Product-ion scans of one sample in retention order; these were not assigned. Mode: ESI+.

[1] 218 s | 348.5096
| m/z | rel. int. |
|---|---|
| 263.143 | 100 |
| 145.031 | 94 |
| 300.178 | 71 |
| 127.077 | 69 |
| 311.220 | 69 |
| 141.088 | 66 |
| 123.081 | 63 |
| 233.149 | 63 |
| 309.960 | 63 |
| 259.045 | 60 |
| 190.054 | 57 |
| 315.957 | 57 |
| 334.192 | 57 |
| 133.063 | 54 |
| 153.123 | 54 |
| 286.930 | 54 |
| 327.030 | 54 |
| 147.065 | 51 |
| 229.943 | 51 |
| 303.110 | 51 |
| 334.965 | 51 |
| 189.014 | 49 |

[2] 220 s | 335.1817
| m/z | rel. int. |
|---|---|
| 335.185 | 100 |
| 333.164 | 15 |
| 333.212 | 10 |
| 227.120 | 10 |
| 281.722 | 10 |
| 248.097 | 9 |
| 277.991 | 9 |
| 167.995 | 8 |
| 125.101 | 8 |
| 290.103 | 8 |
| 207.060 | 7 |
| 279.072 | 7 |
| 246.088 | 7 |
| 302.972 | 7 |
| 314.134 | 7 |
| 317.105 | 7 |
| 206.034 | 7 |
| 207.028 | 7 |
| 273.045 | 6 |
| 287.017 | 6 |
| 310.074 | 6 |
| 264.044 | 6 |

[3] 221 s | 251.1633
| m/z | rel. int. |
|---|---|
| 251.162 | 100 |
| 233.189 | 12 |
| 165.026 | 12 |
| 189.131 | 8 |
| 181.064 | 7 |
| 176.006 | 7 |
| 165.109 | 7 |
| 184.073 | 6 |
| 240.939 | 6 |
| 187.115 | 6 |
| 228.983 | 6 |
| 223.168 | 5 |
| 161.096 | 5 |
| 247.086 | 5 |
| 177.083 | 4 |
| 191.028 | 4 |

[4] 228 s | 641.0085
| m/z | rel. int. |
|---|---|
| 602.015 | 100 |
| 581.992 | 53 |
| 641.018 | 47 |
| 235.087 | 46 |
| 292.140 | 43 |
| 427.087 | 43 |
| 284.142 | 41 |
| 638.400 | 41 |
| 193.126 | 40 |
| 217.110 | 40 |
| 605.378 | 38 |
| 290.084 | 37 |
| 602.992 | 37 |
| 245.142 | 35 |
| 452.200 | 34 |
| 623.073 | 34 |
| 147.021 | 32 |
| 216.998 | 32 |
| 451.207 | 32 |
| 598.861 | 32 |
| 637.323 | 32 |
| 637.392 | 32 |

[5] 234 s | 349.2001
| m/z | rel. int. |
|---|---|
| 349.198 | 100 |
| 347.186 | 11 |
| 213.094 | 11 |
| 265.935 | 10 |
| 145.039 | 9 |
| 259.070 | 9 |
| 133.064 | 9 |
| 249.034 | 8 |
| 202.113 | 8 |
| 308.995 | 8 |
| 141.021 | 8 |
| 147.079 | 8 |
| 193.121 | 8 |
| 275.170 | 8 |
| 328.173 | 8 |
| 257.088 | 7 |
| 172.942 | 7 |
| 137.057 | 6 |
| 267.076 | 6 |
| 305.031 | 6 |
| 205.008 | 6 |
| 285.100 | 5 |

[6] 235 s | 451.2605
| m/z | rel. int. |
|---|---|
| 451.263 | 100 |
| 449.258 | 25 |
| 335.174 | 18 |
| 251.138 | 14 |
| 349.189 | 14 |
| 433.261 | 12 |
| 123.080 | 10 |
| 396.029 | 10 |
| 144.111 | 9 |
| 288.962 | 9 |
| 444.184 | 9 |
| 449.207 | 9 |
| 291.166 | 8 |
| 265.103 | 8 |
| 280.170 | 8 |
| 210.931 | 8 |
| 226.111 | 8 |
| 423.034 | 8 |
| 85.064 | 7 |
| 177.071 | 7 |
| 201.090 | 7 |
| 405.228 | 7 |

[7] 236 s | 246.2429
| m/z | rel. int. |
|---|---|
| 246.244 | 100 |
| 227.187 | 24 |
| 228.234 | 16 |
| 235.054 | 7 |
| 176.981 | 6 |
| 219.128 | 6 |
| 221.074 | 5 |
| 203.101 | 5 |
| 207.132 | 5 |
| 171.109 | 4 |
| 236.993 | 4 |
| 229.228 | 4 |
| 130.118 | 4 |
| 199.189 | 4 |
| 106.087 | 4 |
| 181.170 | 4 |
| 203.015 | 4 |
| 223.025 | 4 |

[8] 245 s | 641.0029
| m/z | rel. int. |
|---|---|
| 640.994 | 100 |
| 102.070 | 80 |
| 638.908 | 60 |
| 581.372 | 57 |
| 125.091 | 55 |
| 369.223 | 55 |
| 590.768 | 55 |
| 479.030 | 52 |
| 639.365 | 52 |
| 166.088 | 50 |
| 307.160 | 50 |
| 394.111 | 47 |
| 535.963 | 47 |
| 602.024 | 47 |
| 286.932 | 45 |
| 423.065 | 45 |
| 466.841 | 45 |
| 165.137 | 43 |
| 483.086 | 43 |
| 170.025 | 42 |
| 337.162 | 42 |
| 372.185 | 42 |

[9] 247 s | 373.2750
| m/z | rel. int. |
|---|---|
| 131.088 | 100 |
| 348.001 | 100 |
| 115.053 | 92 |
| 207.056 | 92 |
| 262.908 | 92 |
| 338.724 | 92 |
| 321.048 | 89 |
| 256.986 | 84 |
| 299.914 | 84 |
| 339.001 | 84 |
| 273.058 | 81 |
| 165.129 | 78 |
| 163.042 | 73 |
| 268.115 | 73 |
| 328.991 | 73 |
| 255.218 | 70 |
| 245.095 | 68 |
| 328.719 | 68 |
| 337.236 | 68 |
| 195.134 | 65 |
| 252.939 | 65 |
| 268.012 | 62 |

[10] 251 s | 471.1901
| m/z | rel. int. |
|---|---|
| 471.189 | 100 |
| 301.093 | 32 |
| 227.058 | 16 |
| 443.746 | 12 |
| 302.106 | 12 |
| 319.105 | 10 |
| 245.068 | 10 |
| 436.308 | 10 |
| 112.989 | 9 |
| 209.049 | 9 |
| 249.072 | 9 |
| 227.126 | 9 |
| 261.061 | 9 |
| 420.021 | 9 |
| 319.194 | 8 |
| 413.479 | 8 |
| 460.751 | 8 |
| 125.097 | 7 |
| 211.979 | 7 |
| 228.047 | 7 |
| 231.987 | 7 |
| 320.098 | 7 |

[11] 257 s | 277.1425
| m/z | rel. int. |
|---|---|
| 277.142 | 100 |
| 232.968 | 11 |
| 252.985 | 10 |
| 221.073 | 9 |
| 236.117 | 9 |
| 275.098 | 9 |
| 255.146 | 9 |
| 225.987 | 9 |
| 125.059 | 8 |
| 240.995 | 8 |
| 167.100 | 7 |
| 118.000 | 7 |
| 217.075 | 7 |
| 93.065 | 6 |
| 229.993 | 6 |
| 238.916 | 6 |
| 251.074 | 6 |
| 219.059 | 5 |

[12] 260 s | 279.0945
| m/z | rel. int. |
|---|---|
| 279.097 | 100 |
| 201.051 | 26 |
| 219.053 | 21 |
| 128.066 | 13 |
| 251.089 | 13 |
| 173.039 | 12 |
| 235.074 | 8 |
| 277.236 | 8 |
| 203.005 | 6 |
| 258.117 | 6 |
| 106.014 | 6 |
| 159.122 | 5 |
| 201.029 | 5 |
| 203.054 | 5 |
| 183.025 | 5 |
| 220.054 | 4 |
| 133.062 | 4 |

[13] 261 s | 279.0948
| m/z | rel. int. |
|---|---|
| 279.095 | 100 |
| 219.057 | 27 |
| 201.048 | 16 |
| 202.049 | 5 |
| 173.048 | 5 |
| 161.063 | 4 |
| 165.082 | 4 |
| 216.105 | 4 |
| 128.060 | 4 |
| 253.125 | 3 |
| 196.127 | 3 |
| 183.905 | 3 |
| 227.063 | 3 |
| 165.055 | 3 |
| 273.000 | 3 |
| 207.017 | 2 |
| 251.080 | 2 |
| 152.063 | 2 |
| 255.007 | 2 |
| 256.945 | 2 |
| 277.160 | 2 |

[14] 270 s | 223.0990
| m/z | rel. int. |
|---|---|
| 149.024 | 100 |
| 177.055 | 52 |
| 150.028 | 12 |
| 178.060 | 6 |
| 223.098 | 4 |
| 186.090 | 3 |
| 154.089 | 3 |
| 114.026 | 3 |
| 158.929 | 3 |
| 191.097 | 3 |
| 107.094 | 3 |
| 109.064 | 3 |
| 156.094 | 3 |
| 179.006 | 3 |

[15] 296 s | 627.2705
| m/z | rel. int. |
|---|---|
| 624.035 | 100 |
| 627.268 | 16 |
| 625.040 | 12 |
| 622.038 | 9 |
| 623.030 | 8 |
| 247.931 | 8 |
| 301.085 | 7 |
| 89.056 | 7 |
| 535.968 | 7 |
| 469.270 | 6 |
| 542.027 | 6 |
| 270.920 | 5 |
| 414.966 | 5 |
| 540.993 | 5 |
| 541.027 | 5 |
| 370.959 | 5 |
| 210.117 | 5 |
| 385.016 | 5 |
| 623.136 | 5 |
| 227.122 | 5 |
| 274.928 | 5 |
| 349.979 | 5 |

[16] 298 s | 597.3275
| m/z | rel. int. |
|---|---|
| 597.328 | 100 |
| 595.350 | 19 |
| 595.315 | 11 |
| 572.972 | 10 |
| 565.305 | 10 |
| 306.980 | 9 |
| 315.161 | 9 |
| 151.082 | 8 |
| 296.015 | 8 |
| 329.213 | 8 |
| 551.094 | 8 |
| 358.903 | 7 |
| 434.345 | 7 |
| 437.231 | 7 |
| 494.956 | 7 |
| 522.196 | 7 |
| 594.977 | 7 |
| 295.125 | 7 |
| 262.999 | 7 |
| 373.921 | 7 |
| 453.096 | 7 |
| 184.072 | 7 |

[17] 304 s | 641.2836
| m/z | rel. int. |
|---|---|
| 641.285 | 100 |
| 245.074 | 60 |
| 453.175 | 47 |
| 437.195 | 34 |
| 471.199 | 34 |
| 549.522 | 21 |
| 454.181 | 21 |
| 602.012 | 21 |
| 315.207 | 20 |
| 263.080 | 19 |
| 227.130 | 19 |
| 243.061 | 19 |
| 273.097 | 19 |
| 241.087 | 18 |
| 131.002 | 17 |
| 596.376 | 17 |
| 274.154 | 16 |
| 638.368 | 16 |
| 376.975 | 15 |
| 217.073 | 14 |
| 491.014 | 14 |
| 555.920 | 14 |

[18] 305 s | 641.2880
| m/z | rel. int. |
|---|---|
| 641.285 | 100 |
| 227.130 | 75 |
| 245.071 | 35 |
| 301.101 | 30 |
| 453.183 | 28 |
| 263.088 | 25 |
| 622.025 | 24 |
| 333.223 | 18 |
| 471.158 | 18 |
| 264.086 | 17 |
| 246.068 | 17 |
| 453.130 | 16 |
| 562.045 | 16 |
| 455.219 | 15 |
| 471.219 | 15 |
| 496.411 | 15 |
| 105.070 | 15 |
| 277.111 | 15 |
| 414.303 | 15 |
| 559.319 | 15 |
| 253.029 | 14 |
| 509.056 | 14 |

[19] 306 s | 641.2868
| m/z | rel. int. |
|---|---|
| 301.098 | 100 |
| 98.974 | 88 |
| 227.109 | 83 |
| 251.769 | 81 |
| 471.187 | 79 |
| 262.096 | 73 |
| 153.096 | 71 |
| 380.357 | 67 |
| 385.215 | 67 |
| 347.191 | 63 |
| 359.166 | 63 |
| 389.976 | 60 |
| 210.920 | 58 |
| 608.622 | 58 |
| 227.137 | 54 |
| 582.922 | 54 |
| 327.139 | 52 |
| 375.101 | 52 |
| 222.950 | 50 |
| 621.279 | 50 |
| 349.156 | 48 |
| 453.173 | 48 |

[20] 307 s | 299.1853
| m/z | rel. int. |
|---|---|
| 299.183 | 100 |
| 231.031 | 16 |
| 260.965 | 14 |
| 293.012 | 13 |
| 175.112 | 11 |
| 95.060 | 10 |
| 226.117 | 10 |
| 297.169 | 10 |
| 144.094 | 9 |
| 163.132 | 9 |
| 183.031 | 9 |
| 270.032 | 9 |
| 173.135 | 8 |
| 234.022 | 8 |
| 297.294 | 8 |
| 254.192 | 8 |
| 87.044 | 8 |
| 136.049 | 7 |
| 108.091 | 7 |
| 236.195 | 7 |
| 281.203 | 7 |
| 83.085 | 6 |

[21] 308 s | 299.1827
| m/z | rel. int. |
|---|---|
| 299.183 | 100 |
| 250.999 | 16 |
| 283.171 | 15 |
| 262.131 | 11 |
| 171.048 | 10 |
| 117.993 | 10 |
| 159.118 | 10 |
| 297.140 | 9 |
| 137.093 | 9 |
| 211.021 | 9 |
| 227.069 | 9 |
| 231.043 | 9 |
| 281.073 | 9 |
| 263.199 | 8 |
| 275.208 | 8 |
| 81.069 | 7 |
| 138.101 | 7 |
| 180.988 | 7 |
| 183.035 | 7 |
| 226.962 | 7 |
| 251.091 | 7 |
| 141.025 | 7 |

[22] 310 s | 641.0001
| m/z | rel. int. |
|---|---|
| 641.001 | 100 |
| 602.013 | 59 |
| 89.057 | 54 |
| 393.976 | 54 |
| 605.405 | 51 |
| 552.115 | 49 |
| 177.117 | 48 |
| 227.129 | 48 |
| 639.428 | 48 |
| 176.982 | 46 |
| 479.315 | 42 |
| 107.086 | 41 |
| 387.114 | 41 |
| 491.787 | 41 |
| 637.325 | 41 |
| 411.097 | 39 |
| 522.219 | 39 |
| 239.108 | 37 |
| 480.973 | 35 |
| 233.929 | 34 |
| 330.993 | 34 |
| 602.736 | 34 |

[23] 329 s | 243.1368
| m/z | rel. int. |
|---|---|
| 243.136 | 100 |
| 157.075 | 12 |
| 221.042 | 11 |
| 208.204 | 10 |
| 159.974 | 7 |
| 120.079 | 7 |
| 137.130 | 7 |
| 221.081 | 7 |

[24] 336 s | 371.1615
| m/z | rel. int. |
|---|---|
| 371.160 | 100 |
| 349.000 | 79 |
| 339.008 | 28 |
| 348.004 | 26 |
| 340.052 | 24 |
| 120.968 | 22 |
| 331.182 | 20 |
| 350.006 | 20 |
| 346.208 | 20 |
| 114.057 | 18 |
| 201.964 | 18 |
| 339.233 | 18 |
| 360.149 | 18 |
| 358.011 | 18 |
| 360.012 | 17 |
| 354.301 | 16 |
| 243.096 | 16 |
| 295.176 | 15 |
| 199.158 | 15 |
| 247.928 | 15 |
| 331.997 | 15 |
| 332.998 | 15 |

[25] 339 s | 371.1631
| m/z | rel. int. |
|---|---|
| 371.161 | 100 |
| 247.933 | 39 |
| 246.922 | 24 |
| 331.289 | 23 |
| 348.748 | 19 |
| 330.800 | 18 |
| 298.158 | 17 |
| 289.077 | 16 |
| 212.918 | 15 |
| 328.660 | 15 |
| 137.063 | 14 |
| 328.995 | 14 |
| 309.015 | 13 |
| 327.135 | 13 |
| 149.133 | 13 |
| 341.008 | 13 |
| 349.965 | 13 |
| 221.934 | 12 |
| 340.002 | 12 |
| 351.188 | 12 |
| 360.012 | 12 |
| 232.916 | 12 |

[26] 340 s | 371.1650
| m/z | rel. int. |
|---|---|
| 371.161 | 100 |
| 349.005 | 60 |
| 369.300 | 18 |
| 339.004 | 16 |
| 294.938 | 14 |
| 369.246 | 13 |
| 360.068 | 13 |
| 120.980 | 12 |
| 254.924 | 12 |
| 277.217 | 12 |
| 348.720 | 11 |
| 320.056 | 11 |
| 305.939 | 10 |
| 336.271 | 10 |
| 209.959 | 9 |
| 221.937 | 9 |
| 275.155 | 9 |
| 275.933 | 9 |
| 342.869 | 9 |
| 369.113 | 9 |
| 263.950 | 9 |
| 307.994 | 9 |

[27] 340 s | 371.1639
| m/z | rel. int. |
|---|---|
| 371.164 | 100 |
| 339.018 | 11 |
| 369.168 | 9 |
| 307.989 | 8 |
| 120.024 | 8 |
| 328.998 | 8 |
| 243.945 | 7 |
| 295.070 | 7 |
| 350.007 | 7 |
| 271.944 | 7 |
| 271.998 | 6 |
| 309.212 | 6 |
| 328.972 | 6 |
| 194.968 | 6 |
| 347.742 | 6 |
| 246.926 | 6 |
| 155.085 | 6 |
| 229.909 | 6 |
| 338.010 | 6 |
| 348.711 | 6 |
| 350.251 | 6 |
| 274.118 | 6 |

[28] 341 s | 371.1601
| m/z | rel. int. |
|---|---|
| 371.165 | 100 |
| 349.006 | 32 |
| 358.002 | 23 |
| 338.005 | 11 |
| 350.009 | 11 |
| 360.006 | 11 |
| 297.995 | 11 |
| 254.991 | 9 |
| 191.065 | 9 |
| 233.078 | 9 |
| 307.997 | 9 |
| 215.919 | 9 |
| 326.153 | 8 |
| 77.009 | 8 |
| 272.939 | 8 |
| 229.921 | 7 |
| 307.180 | 7 |
| 309.183 | 7 |
| 276.984 | 7 |
| 319.991 | 7 |
| 341.757 | 7 |
| 233.974 | 7 |

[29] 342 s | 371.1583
| m/z | rel. int. |
|---|---|
| 371.160 | 100 |
| 348.729 | 30 |
| 351.199 | 23 |
| 338.704 | 17 |
| 355.136 | 15 |
| 358.004 | 15 |
| 279.108 | 13 |
| 364.659 | 13 |
| 201.006 | 13 |
| 350.165 | 13 |
| 369.299 | 13 |
| 268.277 | 12 |
| 338.763 | 12 |
| 339.071 | 12 |
| 185.012 | 12 |
| 111.111 | 11 |
| 348.999 | 11 |
| 143.110 | 10 |
| 187.946 | 10 |
| 167.935 | 10 |
| 332.050 | 10 |
| 346.219 | 10 |

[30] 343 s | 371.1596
| m/z | rel. int. |
|---|---|
| 371.164 | 100 |
| 247.934 | 35 |
| 349.005 | 24 |
| 323.683 | 21 |
| 369.173 | 20 |
| 297.992 | 16 |
| 353.940 | 16 |
| 359.997 | 14 |
| 318.724 | 13 |
| 290.912 | 13 |
| 338.002 | 13 |
| 196.945 | 12 |
| 150.975 | 12 |
| 246.921 | 12 |
| 267.977 | 12 |
| 268.263 | 12 |
| 299.001 | 12 |
| 310.079 | 11 |
| 346.082 | 11 |
| 357.993 | 11 |
| 135.083 | 11 |
| 283.040 | 11 |

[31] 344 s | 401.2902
| m/z | rel. int. |
|---|---|
| 401.285 | 100 |
| 115.959 | 23 |
| 282.276 | 23 |
| 209.955 | 20 |
| 399.318 | 19 |
| 283.282 | 18 |
| 366.995 | 15 |
| 377.008 | 15 |
| 305.962 | 15 |
| 337.008 | 13 |
| 346.993 | 13 |
| 201.045 | 12 |
| 203.021 | 11 |
| 116.994 | 11 |
| 339.685 | 10 |
| 248.973 | 10 |
| 357.995 | 9 |
| 397.959 | 9 |
| 206.038 | 9 |
| 246.063 | 8 |
| 342.213 | 8 |
| 208.037 | 8 |

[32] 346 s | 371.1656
| m/z | rel. int. |
|---|---|
| 371.162 | 100 |
| 309.014 | 11 |
| 353.223 | 11 |
| 358.004 | 10 |
| 256.989 | 10 |
| 348.726 | 9 |
| 142.086 | 8 |
| 139.977 | 8 |
| 290.137 | 7 |
| 227.057 | 7 |
| 292.945 | 7 |
| 244.972 | 7 |
| 299.703 | 7 |
| 205.964 | 6 |
| 276.691 | 6 |
| 94.033 | 6 |
| 295.104 | 6 |
| 220.098 | 6 |
| 349.107 | 6 |
| 203.149 | 6 |
| 231.155 | 6 |
| 313.938 | 6 |

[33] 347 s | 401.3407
| m/z | rel. int. |
|---|---|
| 282.279 | 100 |
| 283.281 | 23 |
| 285.139 | 12 |
| 399.309 | 11 |
| 231.026 | 10 |
| 223.145 | 10 |
| 329.207 | 9 |
| 399.240 | 9 |
| 254.105 | 9 |
| 311.951 | 9 |
| 123.081 | 8 |
| 135.119 | 8 |
| 361.105 | 8 |
| 149.012 | 8 |
| 382.994 | 8 |
| 214.953 | 7 |
| 232.982 | 7 |
| 236.166 | 7 |
| 366.997 | 7 |
| 246.914 | 7 |
| 314.041 | 7 |
| 337.941 | 7 |

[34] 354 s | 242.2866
| m/z | rel. int. |
|---|---|
| 242.285 | 100 |
| 95.082 | 11 |
| 204.084 | 9 |
| 124.990 | 8 |
| 239.159 | 6 |
| 84.961 | 5 |
| 167.107 | 4 |
| 194.101 | 4 |
| 110.071 | 4 |
| 213.866 | 4 |
| 127.111 | 4 |

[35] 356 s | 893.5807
| m/z | rel. int. |
|---|---|
| 893.581 | 100 |
| 434.208 | 8 |
| 457.451 | 8 |
| 748.554 | 6 |
| 325.148 | 6 |
| 319.099 | 6 |
| 683.260 | 6 |
| 461.320 | 6 |
| 663.456 | 6 |
| 250.899 | 5 |
| 746.680 | 5 |
| 139.078 | 5 |
| 553.105 | 5 |
| 283.150 | 4 |
| 335.943 | 4 |
| 377.209 | 4 |
| 493.245 | 4 |
| 633.343 | 4 |
| 781.176 | 4 |
| 838.207 | 4 |
| 883.965 | 4 |
| 662.284 | 4 |

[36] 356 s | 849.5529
| m/z | rel. int. |
|---|---|
| 849.560 | 100 |
| 726.730 | 11 |
| 541.306 | 10 |
| 513.177 | 9 |
| 507.482 | 9 |
| 345.216 | 8 |
| 605.296 | 8 |
| 421.256 | 8 |
| 303.058 | 8 |
| 584.034 | 8 |
| 742.969 | 8 |
| 184.068 | 7 |
| 363.074 | 7 |
| 433.249 | 7 |
| 783.658 | 7 |
| 847.063 | 7 |
| 823.306 | 7 |
| 245.067 | 7 |
| 325.356 | 7 |
| 372.197 | 7 |
| 586.593 | 7 |
| 678.842 | 7 |

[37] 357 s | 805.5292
| m/z | rel. int. |
|---|---|
| 805.529 | 100 |
| 385.182 | 12 |
| 217.125 | 11 |
| 438.536 | 10 |
| 715.235 | 10 |
| 496.972 | 9 |
| 326.322 | 9 |
| 332.880 | 8 |
| 738.368 | 8 |
| 785.355 | 8 |
| 476.058 | 8 |
| 652.191 | 8 |
| 431.240 | 8 |
| 607.176 | 8 |
| 686.085 | 8 |
| 760.352 | 8 |
| 801.555 | 8 |
| 480.154 | 8 |
| 251.131 | 7 |
| 306.827 | 7 |
| 337.162 | 7 |
| 260.079 | 7 |

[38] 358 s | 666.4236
| m/z | rel. int. |
|---|---|
| 666.423 | 100 |
| 663.937 | 34 |
| 433.188 | 28 |
| 577.066 | 23 |
| 267.160 | 22 |
| 355.683 | 22 |
| 309.201 | 21 |
| 640.274 | 21 |
| 244.867 | 19 |
| 260.084 | 19 |
| 653.397 | 19 |
| 99.078 | 19 |
| 664.407 | 19 |
| 341.312 | 18 |
| 581.644 | 18 |
| 663.402 | 18 |
| 184.075 | 17 |
| 622.034 | 17 |
| 664.061 | 17 |
| 385.210 | 16 |
| 404.281 | 16 |
| 283.087 | 16 |

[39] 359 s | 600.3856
| m/z | rel. int. |
|---|---|
| 155.101 | 100 |
| 124.079 | 84 |
| 325.213 | 82 |
| 513.669 | 82 |
| 554.917 | 82 |
| 89.058 | 79 |
| 597.871 | 79 |
| 384.048 | 71 |
| 394.214 | 71 |
| 594.027 | 71 |
| 102.066 | 66 |
| 310.699 | 66 |
| 423.236 | 66 |
| 508.768 | 66 |
| 554.408 | 66 |
| 99.115 | 63 |
| 597.389 | 63 |
| 552.097 | 60 |
| 151.076 | 58 |
| 213.123 | 58 |
| 304.968 | 58 |
| 317.246 | 58 |

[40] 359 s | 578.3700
| m/z | rel. int. |
|---|---|
| 578.370 | 100 |
| 553.118 | 18 |
| 89.060 | 13 |
| 511.216 | 13 |
| 565.026 | 12 |
| 97.065 | 12 |
| 358.848 | 11 |
| 215.969 | 11 |
| 327.235 | 11 |
| 537.057 | 10 |
| 575.361 | 9 |
| 404.127 | 9 |
| 567.384 | 9 |
| 422.176 | 9 |
| 484.921 | 9 |
| 102.065 | 9 |
| 451.199 | 9 |
| 567.093 | 9 |
| 298.906 | 8 |
| 316.844 | 8 |
| 535.152 | 8 |
| 557.332 | 8 |

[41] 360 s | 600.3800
| m/z | rel. int. |
|---|---|
| 600.376 | 100 |
| 597.891 | 14 |
| 199.128 | 14 |
| 391.236 | 14 |
| 598.416 | 13 |
| 503.120 | 13 |
| 395.234 | 12 |
| 245.090 | 11 |
| 420.706 | 11 |
| 596.878 | 11 |
| 251.081 | 11 |
| 589.883 | 10 |
| 219.134 | 10 |
| 551.483 | 10 |
| 598.367 | 9 |
| 233.079 | 8 |
| 377.170 | 8 |
| 589.371 | 8 |
| 121.097 | 8 |
| 193.128 | 8 |
| 339.252 | 8 |
| 353.954 | 8 |

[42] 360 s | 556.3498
| m/z | rel. int. |
|---|---|
| 556.352 | 100 |
| 177.114 | 22 |
| 554.351 | 12 |
| 553.872 | 12 |
| 500.559 | 10 |
| 554.662 | 10 |
| 199.122 | 9 |
| 492.708 | 9 |
| 544.742 | 9 |
| 99.123 | 8 |
| 537.410 | 8 |
| 165.101 | 8 |
| 111.121 | 7 |
| 355.965 | 7 |
| 428.758 | 7 |
| 430.892 | 7 |
| 508.308 | 7 |
| 314.182 | 7 |
| 496.054 | 7 |
| 553.313 | 7 |
| 166.089 | 6 |
| 294.209 | 6 |

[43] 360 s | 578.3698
| m/z | rel. int. |
|---|---|
| 177.111 | 100 |
| 385.174 | 82 |
| 89.057 | 79 |
| 199.091 | 62 |
| 397.161 | 59 |
| 544.302 | 57 |
| 155.099 | 56 |
| 243.153 | 56 |
| 575.376 | 56 |
| 535.638 | 49 |
| 576.491 | 49 |
| 161.129 | 46 |
| 546.790 | 44 |
| 575.114 | 44 |
| 85.100 | 41 |
| 533.810 | 39 |
| 109.066 | 38 |
| 225.113 | 38 |
| 227.081 | 38 |
| 484.140 | 38 |
| 130.053 | 36 |
| 216.066 | 36 |

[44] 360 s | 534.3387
| m/z | rel. int. |
|---|---|
| 534.337 | 100 |
| 531.345 | 19 |
| 89.061 | 19 |
| 133.083 | 12 |
| 203.055 | 12 |
| 85.099 | 10 |
| 139.113 | 10 |
| 256.952 | 10 |
| 532.275 | 10 |
| 331.174 | 10 |
| 406.925 | 10 |
| 489.240 | 10 |
| 531.800 | 9 |
| 409.052 | 9 |
| 464.160 | 9 |
| 177.110 | 9 |
| 353.108 | 9 |
| 451.212 | 9 |
| 482.829 | 9 |
| 189.119 | 8 |
| 337.839 | 8 |
| 410.204 | 8 |

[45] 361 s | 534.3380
| m/z | rel. int. |
|---|---|
| 534.336 | 100 |
| 89.058 | 22 |
| 531.323 | 18 |
| 155.096 | 16 |
| 124.080 | 13 |
| 133.090 | 12 |
| 531.837 | 10 |
| 118.091 | 7 |
| 414.206 | 7 |
| 307.108 | 7 |
| 338.737 | 7 |
| 300.215 | 7 |
| 166.090 | 7 |
| 425.238 | 7 |
| 532.306 | 6 |
| 221.153 | 6 |
| 471.306 | 6 |
| 175.098 | 6 |
| 329.121 | 6 |
| 177.110 | 6 |
| 512.321 | 6 |
| 265.161 | 5 |

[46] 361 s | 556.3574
| m/z | rel. int. |
|---|---|
| 177.115 | 100 |
| 554.382 | 82 |
| 227.200 | 67 |
| 509.720 | 59 |
| 519.144 | 59 |
| 554.691 | 55 |
| 513.493 | 53 |
| 554.662 | 53 |
| 188.103 | 48 |
| 531.298 | 47 |
| 300.784 | 42 |
| 554.208 | 42 |
| 448.102 | 41 |
| 340.084 | 39 |
| 133.089 | 38 |
| 228.193 | 38 |
| 252.120 | 38 |
| 164.109 | 36 |
| 189.045 | 36 |
| 437.265 | 35 |
| 497.662 | 35 |
| 532.552 | 35 |

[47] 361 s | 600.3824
| m/z | rel. int. |
|---|---|
| 597.377 | 100 |
| 597.910 | 96 |
| 199.116 | 88 |
| 221.150 | 71 |
| 516.818 | 65 |
| 474.283 | 62 |
| 223.091 | 60 |
| 569.324 | 60 |
| 116.091 | 58 |
| 576.386 | 58 |
| 415.187 | 56 |
| 233.067 | 54 |
| 253.125 | 54 |
| 339.112 | 54 |
| 92.079 | 52 |
| 433.040 | 52 |
| 198.028 | 48 |
| 598.402 | 48 |
| 165.995 | 46 |
| 251.124 | 46 |
| 455.262 | 46 |
| 210.120 | 44 |

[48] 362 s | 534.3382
| m/z | rel. int. |
|---|---|
| 534.336 | 100 |
| 531.312 | 15 |
| 133.090 | 14 |
| 188.111 | 14 |
| 532.328 | 10 |
| 445.258 | 9 |
| 473.422 | 9 |
| 163.032 | 9 |
| 210.116 | 9 |
| 486.559 | 9 |
| 517.625 | 9 |
| 257.103 | 9 |
| 393.318 | 8 |
| 111.072 | 8 |
| 496.133 | 8 |
| 531.859 | 8 |
| 378.349 | 7 |
| 523.852 | 7 |
| 524.218 | 7 |
| 323.968 | 7 |
| 438.169 | 7 |
| 487.950 | 7 |

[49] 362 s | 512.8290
| m/z | rel. int. |
|---|---|
| 512.825 | 100 |
| 510.975 | 39 |
| 415.194 | 30 |
| 89.058 | 26 |
| 166.094 | 23 |
| 397.237 | 23 |
| 80.943 | 21 |
| 453.125 | 20 |
| 170.197 | 19 |
| 457.301 | 19 |
| 177.110 | 18 |
| 210.117 | 18 |
| 265.167 | 17 |
| 435.210 | 17 |
| 489.204 | 17 |
| 501.339 | 17 |
| 510.811 | 17 |
| 439.181 | 16 |
| 453.194 | 16 |
| 291.195 | 15 |
| 471.212 | 15 |
| 493.301 | 15 |

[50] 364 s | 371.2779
| m/z | rel. int. |
|---|---|
| 371.280 | 100 |
| 358.012 | 10 |
| 369.286 | 7 |
| 247.938 | 6 |
| 202.110 | 6 |
| 330.293 | 5 |
| 97.102 | 5 |
| 329.006 | 5 |
| 338.004 | 5 |
| 322.090 | 5 |
| 348.002 | 5 |
| 276.114 | 5 |
| 336.242 | 5 |
| 362.796 | 5 |
| 285.077 | 4 |
| 320.965 | 4 |
| 344.883 | 4 |
| 230.003 | 4 |
| 360.014 | 4 |
| 214.037 | 4 |
| 183.953 | 4 |
| 203.918 | 4 |

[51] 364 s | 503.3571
| m/z | rel. int. |
|---|---|
| 503.355 | 100 |
| 433.186 | 19 |
| 451.201 | 19 |
| 415.188 | 8 |
| 133.085 | 7 |
| 483.278 | 7 |
| 263.092 | 6 |
| 103.078 | 6 |
| 501.359 | 5 |
| 229.030 | 5 |
| 232.127 | 5 |
| 456.211 | 5 |
| 501.320 | 5 |
| 417.196 | 5 |
| 417.249 | 5 |
| 434.181 | 5 |
| 343.082 | 4 |
| 213.114 | 4 |
| 305.149 | 4 |
| 379.167 | 4 |
| 217.077 | 4 |
| 223.128 | 4 |

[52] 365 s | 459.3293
| m/z | rel. int. |
|---|---|
| 459.333 | 100 |
| 433.196 | 25 |
| 415.185 | 11 |
| 451.211 | 8 |
| 258.994 | 7 |
| 434.191 | 7 |
| 277.005 | 6 |
| 177.117 | 5 |
| 184.052 | 5 |
| 419.171 | 5 |
| 277.039 | 5 |
| 137.124 | 5 |
| 249.133 | 5 |
| 155.171 | 5 |
| 287.277 | 5 |
| 373.314 | 5 |
| 415.272 | 4 |
| 265.160 | 4 |
| 278.005 | 4 |
| 385.700 | 4 |
| 440.101 | 4 |
| 377.329 | 4 |

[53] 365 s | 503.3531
| m/z | rel. int. |
|---|---|
| 503.358 | 100 |
| 433.187 | 30 |
| 456.216 | 20 |
| 451.198 | 19 |
| 277.009 | 15 |
| 434.193 | 12 |
| 438.203 | 12 |
| 415.189 | 11 |
| 486.943 | 11 |
| 291.169 | 9 |
| 397.172 | 9 |
| 359.250 | 8 |
| 501.334 | 8 |
| 188.104 | 7 |
| 379.160 | 7 |
| 339.158 | 7 |
| 99.118 | 6 |
| 282.284 | 6 |
| 464.276 | 6 |
| 467.004 | 6 |
| 433.259 | 6 |
| 489.117 | 6 |

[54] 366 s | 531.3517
| m/z | rel. int. |
|---|---|
| 531.349 | 100 |
| 529.382 | 9 |
| 468.376 | 8 |
| 201.154 | 7 |
| 391.204 | 7 |
| 142.092 | 6 |
| 249.070 | 6 |
| 401.120 | 6 |
| 318.185 | 6 |
| 119.076 | 6 |
| 144.077 | 6 |
| 338.212 | 5 |
| 343.283 | 5 |
| 529.306 | 5 |
| 331.335 | 5 |
| 371.239 | 5 |
| 388.244 | 5 |
| 500.410 | 5 |
| 162.919 | 4 |
| 251.088 | 4 |
| 286.153 | 4 |
| 372.261 | 4 |

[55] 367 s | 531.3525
| m/z | rel. int. |
|---|---|
| 531.350 | 100 |
| 387.239 | 8 |
| 189.112 | 7 |
| 121.098 | 6 |
| 529.367 | 5 |
| 523.838 | 5 |
| 177.091 | 5 |
| 369.223 | 5 |
| 378.338 | 5 |
| 529.339 | 4 |
| 343.257 | 4 |
| 437.882 | 4 |
| 322.212 | 4 |
| 523.346 | 4 |
| 227.220 | 3 |
| 440.140 | 3 |
| 473.153 | 3 |
| 529.828 | 3 |
| 170.086 | 3 |
| 236.928 | 3 |
| 309.198 | 3 |
| 419.011 | 3 |

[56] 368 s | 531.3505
| m/z | rel. int. |
|---|---|
| 531.353 | 100 |
| 529.219 | 10 |
| 529.308 | 7 |
| 529.840 | 6 |
| 473.324 | 5 |
| 464.656 | 5 |
| 111.113 | 4 |
| 529.357 | 4 |
| 157.007 | 4 |
| 127.036 | 4 |
| 217.038 | 4 |
| 406.490 | 4 |
| 513.357 | 4 |
| 225.104 | 4 |
| 207.056 | 3 |
| 441.264 | 3 |
| 466.211 | 3 |
| 227.085 | 3 |
| 229.143 | 3 |
| 331.153 | 3 |
| 506.310 | 3 |
| 227.118 | 3 |

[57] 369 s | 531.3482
| m/z | rel. int. |
|---|---|
| 531.355 | 100 |
| 529.383 | 22 |
| 529.315 | 17 |
| 527.984 | 12 |
| 514.343 | 9 |
| 378.343 | 9 |
| 508.977 | 8 |
| 514.956 | 7 |
| 155.033 | 7 |
| 126.034 | 6 |
| 412.037 | 6 |
| 438.963 | 6 |
| 496.209 | 6 |
| 203.110 | 6 |
| 445.006 | 6 |
| 466.765 | 6 |
| 440.522 | 6 |
| 529.278 | 5 |
| 466.526 | 5 |
| 85.100 | 5 |
| 97.102 | 5 |
| 163.025 | 5 |

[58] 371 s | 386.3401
| m/z | rel. int. |
|---|---|
| 343.331 | 100 |
| 386.337 | 49 |
| 282.279 | 36 |
| 131.083 | 34 |
| 369.310 | 18 |
| 113.072 | 16 |
| 283.280 | 15 |
| 326.303 | 13 |
| 227.071 | 11 |
| 370.311 | 9 |
| 238.110 | 8 |
| 223.063 | 8 |
| 130.091 | 7 |
| 148.109 | 7 |
| 143.014 | 7 |
| 208.081 | 7 |
| 271.988 | 6 |
| 303.123 | 6 |
| 131.114 | 6 |
| 132.085 | 6 |
| 211.048 | 5 |
| 311.951 | 5 |

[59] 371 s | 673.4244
| m/z | rel. int. |
|---|---|
| 673.426 | 100 |
| 670.954 | 11 |
| 671.442 | 10 |
| 188.112 | 9 |
| 671.409 | 8 |
| 670.924 | 7 |
| 89.060 | 7 |
| 177.135 | 7 |
| 173.015 | 6 |
| 233.160 | 6 |
| 662.931 | 6 |
| 128.159 | 5 |
| 320.170 | 5 |
| 99.117 | 5 |
| 257.236 | 5 |
| 670.430 | 5 |
| 113.132 | 4 |
| 331.065 | 4 |
| 540.331 | 4 |
| 133.100 | 4 |
| 294.936 | 4 |
| 392.060 | 4 |

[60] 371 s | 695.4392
| m/z | rel. int. |
|---|---|
| 695.431 | 100 |
| 693.472 | 32 |
| 184.075 | 21 |
| 290.226 | 13 |
| 91.077 | 8 |
| 373.225 | 7 |
| 375.086 | 7 |
| 449.312 | 7 |
| 398.269 | 7 |
| 634.058 | 7 |
| 666.997 | 7 |
| 102.065 | 6 |
| 685.951 | 6 |
| 494.114 | 6 |
| 537.342 | 6 |
| 114.137 | 6 |
| 397.109 | 6 |
| 532.662 | 6 |
| 543.026 | 6 |
| 640.991 | 6 |
| 370.259 | 6 |
| 471.271 | 6 |

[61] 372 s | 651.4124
| m/z | rel. int. |
|---|---|
| 651.414 | 100 |
| 649.453 | 34 |
| 648.068 | 11 |
| 184.070 | 10 |
| 648.401 | 9 |
| 185.135 | 9 |
| 133.083 | 8 |
| 518.844 | 7 |
| 87.045 | 6 |
| 648.710 | 6 |
| 577.489 | 6 |
| 89.057 | 6 |
| 648.939 | 6 |
| 555.639 | 5 |
| 649.368 | 5 |
| 227.104 | 5 |
| 283.251 | 5 |
| 358.120 | 5 |
| 468.233 | 5 |
| 602.014 | 5 |
| 640.424 | 5 |
| 402.059 | 5 |

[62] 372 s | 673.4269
| m/z | rel. int. |
|---|---|
| 673.426 | 100 |
| 671.411 | 16 |
| 670.946 | 12 |
| 221.149 | 11 |
| 594.170 | 9 |
| 631.385 | 9 |
| 199.125 | 8 |
| 328.086 | 8 |
| 615.359 | 8 |
| 635.405 | 8 |
| 102.066 | 7 |
| 655.299 | 7 |
| 123.080 | 7 |
| 172.084 | 7 |
| 214.977 | 7 |
| 599.107 | 7 |
| 83.086 | 6 |
| 671.306 | 6 |
| 480.190 | 6 |
| 515.204 | 6 |
| 663.454 | 6 |
| 385.179 | 6 |

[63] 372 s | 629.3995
| m/z | rel. int. |
|---|---|
| 629.399 | 100 |
| 626.912 | 12 |
| 133.083 | 10 |
| 177.112 | 10 |
| 627.394 | 8 |
| 87.044 | 6 |
| 89.058 | 6 |
| 85.099 | 6 |
| 85.117 | 6 |
| 117.090 | 6 |
| 531.340 | 5 |
| 618.407 | 5 |
| 243.153 | 5 |
| 188.102 | 4 |
| 199.124 | 4 |
| 291.970 | 4 |
| 221.135 | 4 |
| 273.131 | 4 |
| 376.932 | 4 |
| 155.097 | 4 |
| 603.366 | 3 |
| 457.215 | 3 |
